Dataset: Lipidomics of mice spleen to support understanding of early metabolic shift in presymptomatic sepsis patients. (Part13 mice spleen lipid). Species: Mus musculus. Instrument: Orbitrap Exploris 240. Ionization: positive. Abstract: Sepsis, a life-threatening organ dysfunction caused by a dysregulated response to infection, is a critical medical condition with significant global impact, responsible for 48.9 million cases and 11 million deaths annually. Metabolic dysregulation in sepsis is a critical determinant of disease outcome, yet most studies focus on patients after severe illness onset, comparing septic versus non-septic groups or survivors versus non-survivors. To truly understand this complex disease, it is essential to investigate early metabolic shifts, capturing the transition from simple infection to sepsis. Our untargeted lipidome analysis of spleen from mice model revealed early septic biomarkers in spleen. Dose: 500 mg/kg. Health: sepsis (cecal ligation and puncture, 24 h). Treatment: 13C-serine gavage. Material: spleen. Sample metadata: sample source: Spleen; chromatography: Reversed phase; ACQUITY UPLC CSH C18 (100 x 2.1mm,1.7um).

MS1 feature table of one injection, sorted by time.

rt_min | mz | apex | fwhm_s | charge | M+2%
9.41 | 834.219 | 7.6e5 | 9 | 1 | 71
9.41 | 760.239 | 6.5e5 | 13 | 1 | -
9.41 | 819.636 | 3.6e5 | 10 | - | -
9.41 | 840.527 | 3.0e5 | 10 | - | -
9.41 | 1185.350 | 2.3e5 | 7 | 2 | -
9.42 | 779.559 | 6.4e5 | 10 | - | -
9.42 | 845.540 | 6.1e5 | 14 | - | -
9.42 | 813.550 | 4.2e5 | 3 | - | -
9.42 | 778.571 | 2.9e5 | 10 | - | -
9.42 | 987.546 | 2.7e5 | 10 | 1 | -
9.42 | 464.748 | 1.8e5 | 13 | - | -
9.43 | 850.557 | 8.8e5 | 11 | - | -
9.43 | 757.621 | 7.4e5 | 8 | - | -
9.43 | 944.540 | 5.5e5 | 9 | - | -
9.43 | 771.572 | 5.3e5 | 7 | 2 | -
9.43 | 919.557 | 3.4e5 | 13 | - | -
9.43 | 920.561 | 3.3e5 | 10 | - | -
9.43 | 707.579 | 2.9e5 | 11 | - | -
9.43 | 974.498 | 2.4e5 | 10 | - | -
9.43 | 918.547 | 2.4e5 | 12 | - | -
9.43 | 753.610 | 2.1e5 | 15 | - | -
9.43 | 828.556 | 2.0e5 | 14 | - | -
9.43 | 902.514 | 1.7e5 | 11 | - | -
9.44 | 783.067 | 6.6e5 | 7 | 1 | -
9.44 | 1107.170 | 5.4e5 | 10 | - | -
9.44 | 833.673 | 3.7e5 | 12 | - | -
9.44 | 985.237 | 2.6e5 | 12 | 1 | -
9.44 | 1159.347 | 2.5e5 | 5 | - | -
9.44 | 980.515 | 2.3e5 | 13 | - | -
9.44 | 881.538 | 2.1e5 | 10 | - | -
9.44 | 1151.364 | 2.0e5 | 7 | 2 | -
9.44 | 396.332 | 1.9e5 | 17 | - | -
9.45 | 844.537 | 1.3e6 | 14 | - | -
9.45 | 780.062 | 5.8e5 | 9 | - | -
9.45 | 867.543 | 3.6e5 | 8 | - | -
9.45 | 814.053 | 3.3e5 | 8 | - | -
9.45 | 846.542 | 3.1e5 | 10 | 1 | -
9.45 | 834.505 | 2.9e5 | 22 | - | -
9.45 | 842.527 | 2.9e5 | 10 | - | -
9.45 | 731.543 | 2.3e5 | 6 | - | -
9.45 | 804.623 | 2.0e5 | 7 | - | -
9.45 | 809.039 | 1.7e5 | 5 | - | -
9.46 | 1104.171 | 8.4e5 | 9 | 1 | -
9.46 | 760.702 | 7.3e5 | 8 | - | -
9.46 | 916.549 | 6.6e5 | 10 | - | -
9.46 | 912.528 | 5.8e5 | 14 | - | -
9.46 | 851.558 | 4.1e5 | 13 | - | -
9.46 | 850.307 | 3.9e5 | 9 | - | -
9.46 | 851.253 | 3.7e5 | 43 | - | -
9.46 | 772.576 | 2.9e5 | 9 | - | -
9.46 | 945.545 | 2.4e5 | 10 | - | -
9.46 | 909.529 | 2.1e5 | 5 | - | -
9.46 | 896.498 | 2.1e5 | 11 | - | -
9.46 | 1133.206 | 1.7e5 | 5 | - | -
9.47 | 760.443 | 4.0e5 | 11 | - | -
9.47 | 1108.169 | 4.0e5 | 10 | - | -
9.47 | 344.228 | 3.1e5 | 9 | - | -
9.47 | 834.679 | 2.4e5 | 13 | - | -
9.47 | 730.539 | 2.4e5 | 12 | - | -
9.47 | 783.524 | 2.0e5 | 3 | - | -
9.47 | 1075.291 | 1.8e5 | 9 | - | -
9.48 | 399.770 | 5.1e5 | 15 | - | -
9.48 | 839.210 | 3.1e5 | 9 | 1 | 63
9.48 | 798.598 | 2.7e5 | 14 | 1 | -
9.48 | 765.598 | 2.4e5 | 12 | - | -
9.48 | 958.278 | 2.1e5 | 12 | - | -
9.49 | 877.341 | 3.3e5 | 9 | - | -
9.49 | 758.624 | 3.1e5 | 10 | - | -
9.49 | 862.324 | 2.9e5 | 10 | 1 | -
9.49 | 845.291 | 2.5e5 | 9 | - | -
9.49 | 658.511 | 2.0e5 | 7 | - | -
9.50 | 954.282 | 9.1e5 | 12 | 1 | 84
9.50 | 874.343 | 8.2e5 | 8 | - | -
9.50 | 875.344 | 7.3e5 | 9 | - | -
9.50 | 860.329 | 6.2e5 | 8 | - | -
9.50 | 866.268 | 3.5e5 | 8 | 1 | -
9.50 | 803.162 | 3.4e5 | 11 | - | -
9.50 | 227.451 | 1.8e5 | 15 | - | -
9.52 | 891.210 | 7.4e5 | 11 | 1 | 68
9.52 | 819.178 | 4.0e5 | 7 | 1 | -
9.52 | 865.266 | 3.8e5 | 7 | - | -
9.52 | 802.162 | 3.7e5 | 10 | - | -
9.52 | 970.294 | 3.5e5 | 11 | 1 | -
9.52 | 880.533 | 3.0e5 | 14 | - | -
9.52 | 1161.234 | 2.7e5 | 11 | - | -
9.52 | 948.179 | 2.4e5 | 10 | 1 | -
9.52 | 228.105 | 2.3e5 | 76 | - | -
9.52 | 355.070 | 2.2e5 | 16 | - | -
9.52 | 933.203 | 2.1e5 | 10 | - | -
9.52 | 910.226 | 1.8e5 | 7 | 1 | -
9.52 | 596.224 | 1.8e5 | 53 | - | -
9.52 | 984.242 | 1.8e5 | 9 | - | -
9.53 | 299.062 | 3.9e5 | 10 | - | -
9.53 | 931.201 | 2.9e5 | 8 | - | -
9.53 | 851.308 | 2.5e5 | 5 | - | -
9.53 | 886.632 | 1.8e5 | 7 | - | -
9.53 | 704.517 | 1.7e5 | 9 | - | -
9.54 | 741.194 | 5.4e5 | 8 | - | -
9.54 | 742.196 | 4.2e5 | 8 | 1 | 39
9.54 | 861.328 | 4.1e5 | 8 | - | -
9.54 | 864.265 | 3.9e5 | 8 | - | -
9.54 | 804.160 | 2.1e5 | 6 | - | -
9.54 | 359.029 | 1.8e5 | 11 | - | -
9.55 | 752.559 | 1.8e6 | 14 | 1 | 14
9.55 | 982.312 | 1.2e6 | 10 | 1 | 74
9.55 | 783.637 | 7.5e5 | 12 | 1 | 21
9.55 | 876.342 | 4.9e5 | 9 | - | -
9.55 | 968.294 | 4.3e5 | 10 | 1 | -
9.55 | 801.160 | 4.3e5 | 12 | - | -
9.55 | 690.263 | 3.5e5 | 10 | - | -
9.55 | 859.305 | 3.3e5 | 11 | - | -
9.55 | 818.381 | 3.2e5 | 6 | - | -
9.55 | 932.204 | 3.0e5 | 9 | - | -
9.55 | 947.180 | 2.6e5 | 8 | - | -
9.55 | 1048.203 | 2.0e5 | 12 | - | -
9.58 | 1046.204 | 4.5e5 | 14 | - | -
9.59 | 1044.202 | 4.5e5 | 14 | - | -
9.59 | 1029.172 | 1.9e5 | 20 | - | -
9.60 | 1000.269 | 5.2e5 | 11 | 1 | 89
9.61 | 936.304 | 2.3e5 | 9 | 1 | 59
9.61 | 1101.266 | 2.0e5 | 10 | 1 | 68
9.61 | 1124.837 | 1.8e5 | 9 | 1 | -
9.63 | 863.637 | 3.9e5 | 12 | 1 | -
9.63 | 1100.267 | 1.7e5 | 8 | - | -
9.64 | 732.590 | 5.2e5 | 14 | - | -
9.64 | 812.542 | 1.7e5 | 9 | 1 | -
9.65 | 597.569 | 2.6e5 | 7 | - | -
9.65 | 1028.172 | 2.4e5 | 16 | - | -
9.65 | 331.248 | 1.7e5 | 24 | - | -
9.66 | 597.596 | 3.5e5 | 10 | 1 | -
9.66 | 582.556 | 2.7e5 | 8 | - | -
9.67 | 596.573 | 5.2e5 | 7 | - | -
9.68 | 733.593 | 3.2e5 | 11 | - | -
9.69 | 576.475 | 1.5e6 | 8 | 1 | 15
9.69 | 1098.012 | 8.6e5 | 6 | 1 | 33
9.69 | 779.576 | 2.8e5 | 10 | - | -
9.69 | 831.506 | 2.3e5 | 12 | - | -
9.70 | 1163.233 | 2.9e5 | 8 | - | -
9.70 | 829.575 | 2.1e5 | 7 | - | -
9.70 | 425.279 | 2.1e5 | 6 | - | -
9.70 | 732.549 | 1.8e5 | 36 | - | -
9.71 | 721.552 | 1.7e5 | 9 | - | -
9.72 | 894.555 | 5.9e5 | 11 | 1 | -
9.72 | 1370.095 | 2.8e5 | 5 | 1 | -
9.72 | 917.557 | 2.5e5 | 11 | - | -
9.72 | 884.527 | 2.1e5 | 10 | - | -
9.72 | 489.757 | 1.9e5 | 8 | - | -
9.72 | 558.422 | 1.8e5 | 15 | - | -
9.72 | 884.692 | 1.8e5 | 7 | - | -
9.72 | 670.241 | 1.7e5 | 72 | - | -
9.72 | 1004.248 | 1.6e5 | 5 | - | -
9.73 | 770.606 | 1.3e6 | 10 | - | -
9.73 | 814.535 | 1.2e6 | 10 | - | -
9.73 | 1160.233 | 4.2e5 | 8 | 1 | 106
9.73 | 1164.231 | 2.5e5 | 7 | - | -
9.73 | 821.589 | 2.0e5 | 5 | 2 | -
9.73 | 684.202 | 1.8e5 | 15 | - | -
9.74 | 824.556 | 5.7e5 | 9 | 1 | -
9.74 | 720.550 | 3.4e5 | 8 | - | -
9.74 | 830.074 | 2.4e5 | 6 | - | -
9.74 | 898.490 | 2.4e5 | 11 | - | -
9.74 | 833.088 | 2.0e5 | 6 | - | -
9.76 | 1104.170 | 1.2e6 | 10 | 1 | 94
9.76 | 778.576 | 6.4e5 | 10 | - | -
9.76 | 900.571 | 3.5e5 | 9 | 1 | -
9.76 | 868.652 | 3.0e5 | 8 | - | -
9.76 | 966.561 | 2.7e5 | 9 | 1 | -
9.76 | 202.653 | 2.3e5 | 9 | - | -
9.76 | 962.539 | 2.1e5 | 12 | - | -
9.76 | 540.447 | 2.0e5 | 55 | - | -
9.76 | 704.212 | 2.0e5 | 35 | - | -
9.76 | 1030.170 | 1.8e5 | 20 | - | -
9.77 | 924.271 | 1.4e6 | 10 | 1 | -
9.77 | 771.609 | 7.2e5 | 10 | 1 | -
9.77 | 815.537 | 6.1e5 | 11 | 1 | -
9.77 | 994.558 | 3.4e5 | 7 | 1 | -
9.77 | 869.652 | 3.0e5 | 8 | 1 | -
9.77 | 1132.202 | 2.9e5 | 10 | 1 | 92
9.77 | 883.689 | 2.6e5 | 10 | - | -
9.77 | 865.641 | 2.6e5 | 10 | 1 | -
9.77 | 836.515 | 2.5e5 | 12 | 1 | -
9.77 | 820.550 | 2.1e5 | 7 | 2 | -
9.77 | 890.537 | 1.9e5 | 8 | - | -
9.77 | 929.269 | 1.8e5 | 7 | - | -
9.78 | 830.503 | 3.6e5 | 9 | - | -
9.78 | 482.493 | 2.8e5 | 8 | 1 | -
9.78 | 614.484 | 1.9e5 | 46 | - | -
9.78 | 899.494 | 1.6e5 | 8 | - | -
9.79 | 424.778 | 3.9e5 | 11 | - | -
9.80 | 859.603 | 2.2e5 | 11 | - | -
9.81 | 920.202 | 3.6e5 | 10 | 1 | -
9.81 | 969.570 | 3.0e5 | 8 | 1 | -
9.81 | 908.201 | 2.1e5 | 9 | - | -
9.81 | 862.250 | 2.0e5 | 8 | - | -
9.81 | 602.447 | 1.9e5 | 12 | - | -
9.81 | 716.437 | 1.7e5 | 26 | - | -
9.82 | 926.215 | 1.4e6 | 9 | 1 | -
9.82 | 877.159 | 7.1e5 | 9 | 1 | 70
9.82 | 839.626 | 4.0e5 | 11 | 1 | -
9.82 | 909.201 | 2.6e5 | 7 | - | -
